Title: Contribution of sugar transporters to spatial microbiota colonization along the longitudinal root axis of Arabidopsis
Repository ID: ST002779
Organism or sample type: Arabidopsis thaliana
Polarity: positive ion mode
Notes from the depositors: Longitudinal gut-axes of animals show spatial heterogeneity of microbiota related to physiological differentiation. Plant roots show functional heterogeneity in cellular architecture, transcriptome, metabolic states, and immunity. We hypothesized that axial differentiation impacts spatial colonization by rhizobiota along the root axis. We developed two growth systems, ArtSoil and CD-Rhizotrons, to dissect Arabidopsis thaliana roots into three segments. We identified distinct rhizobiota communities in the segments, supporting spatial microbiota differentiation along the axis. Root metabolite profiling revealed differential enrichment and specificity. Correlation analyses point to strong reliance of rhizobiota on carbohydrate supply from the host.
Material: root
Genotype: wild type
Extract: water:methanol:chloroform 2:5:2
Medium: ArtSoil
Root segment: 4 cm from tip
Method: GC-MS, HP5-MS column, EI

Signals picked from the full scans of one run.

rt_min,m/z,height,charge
10.16,248.134,9.9e3,-
10.16,174.114,6.7e3,-
10.19,83.025,2.8e3,1
10.19,114.068,2.8e3,-
10.27,218.140,3.7e3,-
10.27,130.069,3.4e3,-
10.33,243.087,1.4e4,1
10.39,129.038,3.3e3,-
10.39,117.037,7.6e3,1
10.39,229.163,5.5e3,1
10.47,252.065,4.0e3,-
10.50,207.035,4.1e3,1
10.53,142.069,4.6e3,-
10.53,144.082,2.9e3,-
10.53,117.039,2.6e3,-
10.54,144.084,2.6e3,-
10.56,281.050,4.3e3,-
10.56,326.967,2.8e3,-
10.56,326.971,2.5e3,-
10.59,255.087,5.9e3,-
10.60,71.073,1.2e4,-
10.60,72.080,1.0e4,-
10.65,155.100,1.8e4,1
10.65,139.070,3.5e3,-
10.66,179.064,3.1e3,-
10.66,211.001,2.7e3,-
10.77,205.048,5.3e3,-
10.77,207.034,2.2e4,1
10.77,265.021,2.0e4,1
10.77,329.965,2.0e4,-
10.77,325.988,1.5e4,-
10.77,299.063,1.4e4,1
10.77,487.079,1.0e4,1
10.77,191.006,9.6e3,-
10.77,419.035,9.4e3,1
10.77,285.048,9.3e3,-
10.77,330.964,7.4e3,1
10.77,117.021,7.4e3,-
10.77,310.972,6.4e3,1
10.77,368.961,6.0e3,-
10.77,312.957,5.4e3,-
10.77,344.996,5.1e3,-
10.77,294.942,4.6e3,-
10.77,145.086,3.7e3,-
10.77,193.004,3.6e3,-
10.77,339.012,3.0e3,1
10.77,85.047,3.0e3,-
10.77,271.081,2.6e3,-
10.77,268.018,2.5e3,-
10.77,369.961,2.5e3,-
10.77,248.990,2.0e4,1
10.77,131.066,7.8e3,-
10.77,70.066,6.6e3,-
10.77,98.061,6.6e3,-
10.77,345.000,4.9e3,-
10.77,296.929,4.8e3,1
10.77,323.006,4.6e3,-
10.77,200.075,3.8e3,-
10.77,193.000,3.5e3,-
10.77,151.046,3.1e3,-
10.77,308.969,2.8e3,-
10.77,192.003,2.7e3,-
10.77,413.042,2.5e3,-
10.78,71.085,2.9e3,-
10.79,207.078,4.8e3,-
10.79,148.175,3.1e3,-
10.80,163.095,4.3e3,-
10.80,118.998,2.8e3,-
10.80,319.086,2.1e4,1
10.80,171.048,1.8e4,1
10.80,143.053,1.8e4,1
10.80,306.150,1.7e4,-
10.80,192.093,1.4e4,-
10.80,266.114,1.2e4,-
10.80,150.053,1.0e4,-
10.80,151.035,9.6e3,-
10.80,177.050,8.8e3,-
10.80,267.110,7.1e3,-
10.80,129.038,6.6e3,-
10.80,75.104,6.3e3,-
10.80,61.012,5.8e3,-
10.80,193.091,5.7e3,-
10.80,115.004,5.2e3,-
10.80,205.052,2.8e3,-
10.80,204.095,2.6e3,-
10.80,103.027,2.5e3,-
10.80,350.141,2.5e3,1
10.80,305.143,1.0e4,-
10.80,72.039,9.5e3,-
10.80,117.030,5.9e3,-
10.80,203.056,5.8e3,-
10.80,116.065,5.6e3,-
10.80,260.090,5.5e3,1
10.80,91.057,2.9e3,-
10.83,84.045,1.8e4,-
10.83,158.065,3.2e3,-
10.83,157.092,3.0e3,-
10.85,131.036,3.2e3,-
10.86,141.067,6.9e3,1
10.88,131.040,3.2e3,-
10.88,97.102,3.3e3,-
10.88,67.055,2.5e3,-
10.89,86.043,9.6e3,1
10.89,200.129,7.5e3,-
10.89,128.089,6.4e3,-
10.89,74.048,5.5e3,-
10.89,89.042,3.7e3,-
10.89,274.191,2.9e3,-
10.89,130.060,3.4e3,-
10.89,102.072,2.8e3,-
10.90,100.058,1.1e4,-
10.90,243.099,4.8e3,-
10.90,115.080,2.9e3,-
10.90,83.053,3.8e3,-
10.90,128.053,3.2e3,-
10.90,117.072,8.2e3,-
10.90,116.066,5.1e3,-
10.90,111.045,5.0e3,-
10.90,185.065,2.7e3,-
10.91,141.074,5.0e3,-
10.91,172.094,3.0e3,1
10.91,275.113,2.4e3,-
10.92,227.141,5.3e3,1
10.94,221.084,2.5e3,-
10.96,154.105,2.7e3,-
10.98,231.141,3.6e3,-
10.98,69.033,9.9e3,-
10.98,245.157,8.8e3,1
10.98,117.037,8.6e3,-
10.98,139.112,7.6e3,-
10.98,215.146,7.6e3,-
10.98,216.153,6.2e3,-
10.98,109.101,4.0e3,1
10.98,125.096,3.9e3,1
10.98,145.066,3.0e3,-
10.98,96.093,2.8e3,-
10.98,97.101,2.0e4,1
10.98,127.112,9.8e3,1
10.98,69.069,8.1e3,1
10.98,111.117,5.3e3,-
10.98,213.131,5.3e3,1
10.99,129.040,4.0e3,-
11.01,191.092,1.1e4,1
11.02,267.086,4.9e3,-
11.05,217.107,6.4e3,1
11.05,207.033,3.2e3,-
11.06,221.085,4.6e3,-
11.06,341.019,2.6e3,-
11.10,176.092,6.3e3,1
11.10,128.088,4.3e3,-
11.10,348.160,3.3e3,-
11.12,163.097,1.1e4,-
11.12,160.079,1.0e4,-
11.12,174.078,4.6e3,-
11.12,132.034,4.6e3,-
11.12,245.068,4.1e3,-
11.12,204.091,4.0e3,-
11.12,235.115,3.8e3,-
11.12,117.036,1.3e4,1
11.12,306.137,1.1e4,1
11.12,216.087,1.0e4,-
11.12,70.028,6.4e3,-
11.12,292.122,5.8e3,1
11.12,189.129,5.5e3,-
11.12,334.132,5.4e3,1
11.12,116.087,4.8e3,-
11.12,142.067,4.6e3,-
11.12,349.156,4.5e3,1
11.12,172.094,3.6e3,-
11.12,244.083,3.0e3,-
11.12,190.120,2.8e3,-
11.12,221.089,2.7e3,-
11.12,103.017,2.5e3,-
11.13,133.040,1.3e4,-
11.13,131.036,1.3e4,-
11.13,149.053,2.2e4,-
11.13,72.039,5.7e3,-
11.13,150.052,3.2e3,-
11.13,83.029,2.7e3,-
11.13,121.537,5.8e3,-
11.13,66.023,4.7e3,-
11.13,107.540,3.0e3,-
11.13,86.051,2.9e3,-
11.13,228.120,2.4e3,-
11.14,140.053,1.3e4,-
11.14,214.072,1.2e4,1
11.14,112.057,5.9e3,-
11.14,154.069,5.3e3,-
11.14,159.082,2.8e3,-
11.14,155.076,2.8e3,-
11.14,273.121,2.7e3,-
11.14,141.058,2.5e3,-
11.14,114.039,3.0e3,-
11.14,222.087,2.4e3,-
11.14,237.115,3.7e3,-
11.14,94.065,3.6e3,-
11.15,96.081,1.4e4,-
11.15,61.011,1.3e4,1
11.15,82.066,4.8e3,-
11.15,130.060,5.7e3,-
11.16,139.086,3.4e3,-
11.16,276.108,1.3e4,1
11.16,186.058,1.2e4,1
11.16,173.086,4.6e3,-
11.16,129.067,3.4e3,-
11.16,176.095,3.3e3,-
11.16,201.081,3.0e3,-
11.16,248.114,3.6e3,-
11.19,230.126,5.5e3,-
11.20,132.043,3.6e3,-
11.20,140.086,3.6e3,-
11.20,128.089,3.0e3,-
11.20,149.055,2.2e4,-
11.20,142.068,1.9e4,-
11.20,143.054,1.8e4,-
11.20,172.097,1.6e4,-
11.20,133.047,1.4e4,-
11.20,130.054,1.4e4,-
11.20,131.042,1.1e4,-
11.20,214.104,6.6e3,-
11.20,247.133,6.0e3,-
11.20,146.081,6.0e3,-
11.20,68.050,4.8e3,-
11.20,232.120,4.5e3,-
11.20,102.071,4.2e3,-
11.20,219.104,4.2e3,-
11.20,116.039,3.8e3,-
11.20,173.098,3.7e3,-
11.20,150.054,3.6e3,-
11.20,69.032,3.5e3,-
11.20,100.010,3.3e3,-
11.20,60.032,3.2e3,-
11.20,99.061,3.1e3,-
11.20,144.568,2.9e3,-
11.20,248.130,2.6e3,-
11.20,117.051,5.0e3,-
11.20,144.062,4.4e3,-
11.20,114.073,4.1e3,-
11.20,129.064,2.9e3,-
11.22,71.085,2.4e3,-
11.23,299.072,4.4e3,1
11.25,229.162,4.5e3,-
11.25,252.077,4.5e3,-
11.25,174.102,3.3e3,-
11.26,155.107,1.2e4,-
11.26,97.101,1.1e4,1
11.26,173.099,1.1e4,-
11.26,117.038,8.3e3,1
11.26,157.071,7.4e3,-
11.26,83.050,6.2e3,-
11.26,109.101,5.2e3,1
11.26,143.053,4.8e3,-
11.26,213.131,4.6e3,1
11.26,139.111,4.2e3,1
11.26,159.083,4.1e3,1
11.26,127.112,4.1e3,-
11.26,231.142,3.7e3,-
11.26,245.157,3.6e3,-
11.26,111.117,3.5e3,1
11.26,83.083,2.9e3,-
11.26,99.080,2.8e3,-
11.26,131.085,2.7e3,-
11.26,115.112,2.6e3,-
11.26,69.070,4.5e3,1
11.27,199.072,3.1e3,-
11.27,71.990,2.5e3,-
11.28,171.077,1.4e4,1
11.28,100.022,6.9e3,-
11.28,329.141,4.5e3,1
11.33,278.206,7.9e3,1
11.34,221.085,3.2e3,-
11.38,342.150,2.6e3,-
11.38,239.055,5.3e3,-
11.41,292.134,6.3e3,1
11.41,220.095,3.1e3,-
11.41,217.105,2.4e3,-
11.42,126.016,2.8e3,-
11.46,228.066,2.7e3,-
11.50,207.033,1.4e4,1
11.50,341.018,9.6e3,1
11.50,295.103,9.4e3,1
11.50,355.069,7.6e3,1
11.50,266.999,4.2e3,1
11.50,281.051,4.1e3,1
11.50,324.987,3.8e3,-
11.50,147.174,3.5e3,1
11.51,219.121,3.3e3,1
11.56,217.075,1.4e4,-
11.57,292.134,6.6e3,1
11.57,220.093,3.2e3,-
11.63,288.108,3.2e3,1
11.63,309.169,4.0e3,1
11.63,156.050,3.7e3,-
11.63,170.063,2.9e3,-
11.63,129.073,2.7e3,-
11.63,304.102,2.5e3,1
11.64,198.058,7.1e3,1
11.64,127.024,3.9e3,-
11.64,89.042,2.7e3,-
11.65,235.114,2.8e3,1
11.66,383.178,3.0e3,1
11.67,91.054,1.0e4,1
11.67,130.068,5.2e3,-
11.67,114.073,3.5e3,-
11.67,84.045,1.3e4,1
11.67,105.070,9.2e3,1
11.67,250.126,8.3e3,1
11.67,132.080,7.5e3,-
11.67,146.097,5.9e3,-
11.67,103.055,4.8e3,-
11.67,104.061,4.3e3,-
11.67,159.070,2.8e3,-
11.67,158.064,2.6e3,-
11.67,102.068,2.5e3,-
11.68,131.067,4.0e3,-
11.69,134.043,5.9e3,-
11.69,369.113,4.5e3,-
11.70,184.040,6.6e3,-
11.70,272.125,5.6e3,1
11.75,117.039,3.7e3,-
11.81,234.110,4.5e3,1
11.81,205.106,4.1e3,-
11.81,244.083,3.4e3,-
11.81,69.041,2.8e3,-
11.81,118.065,2.5e3,-
11.81,116.054,1.3e4,-
11.81,149.055,1.2e4,-
11.81,306.148,9.2e3,1
11.81,74.046,8.1e3,-
11.81,117.056,5.2e3,-
11.81,73.124,3.1e3,-
11.81,130.033,9.9e3,-
11.81,131.072,5.8e3,-
11.81,130.065,5.6e3,-
11.81,128.052,3.8e3,-
11.81,143.063,3.6e3,-
11.81,100.057,3.3e3,-
11.81,129.045,3.3e3,-
11.81,72.040,2.5e3,-
11.82,191.092,2.5e3,-
11.82,217.106,8.8e3,-
11.82,78.024,8.0e3,-
11.82,299.070,2.7e3,-
11.86,117.070,2.9e3,-
11.87,211.000,7.3e3,1
11.87,217.106,5.6e3,-
11.87,283.055,2.5e3,1
11.90,157.088,3.8e3,-
11.90,156.083,1.2e4,-
11.91,342.149,9.5e3,1
11.91,239.056,7.8e3,1
11.92,126.016,2.8e3,-
11.95,244.118,2.8e3,-
11.96,217.107,8.0e3,1
12.05,112.057,3.0e3,-
12.05,276.110,2.6e3,-
12.05,363.170,1.7e4,1
12.05,174.102,1.7e4,1
12.05,129.084,1.4e4,-
12.05,74.047,1.4e4,-
12.05,158.066,1.4e4,-
12.05,140.052,1.2e4,1
12.05,204.097,1.1e4,-
12.05,258.097,1.0e4,1
12.05,133.015,8.3e3,-
12.05,133.046,7.9e3,-
12.05,221.084,6.0e3,1
12.05,101.069,5.5e3,-
12.05,132.033,5.3e3,-
12.05,320.152,5.0e3,-
12.05,214.072,5.0e3,-
12.05,245.124,4.7e3,-
12.05,274.128,4.3e3,1
12.05,202.106,3.6e3,-
12.05,150.049,3.5e3,-
12.05,112.058,2.9e3,-
12.05,205.097,2.6e3,-
12.06,149.053,2.1e4,-
12.06,218.108,1.5e4,-
12.06,100.058,1.4e4,-
12.06,186.059,4.4e3,-
12.06,219.108,4.2e3,-
12.06,114.072,4.0e3,-
12.06,117.035,3.3e3,-
12.06,113.066,2.9e3,-
12.06,72.039,4.4e3,-
12.06,247.274,3.1e3,-
12.06,217.106,1.1e4,-
12.09,267.085,3.8e3,-
12.09,223.096,3.1e3,-
12.14,67.054,7.2e3,-
12.14,185.123,6.4e3,1
12.15,110.096,1.6e4,1
12.15,82.065,1.5e4,-
12.15,83.073,1.1e4,-
12.15,218.103,8.9e3,1
12.15,94.066,8.7e3,-
12.15,69.069,8.3e3,-
12.15,170.100,7.4e3,1
12.15,93.070,6.6e3,-
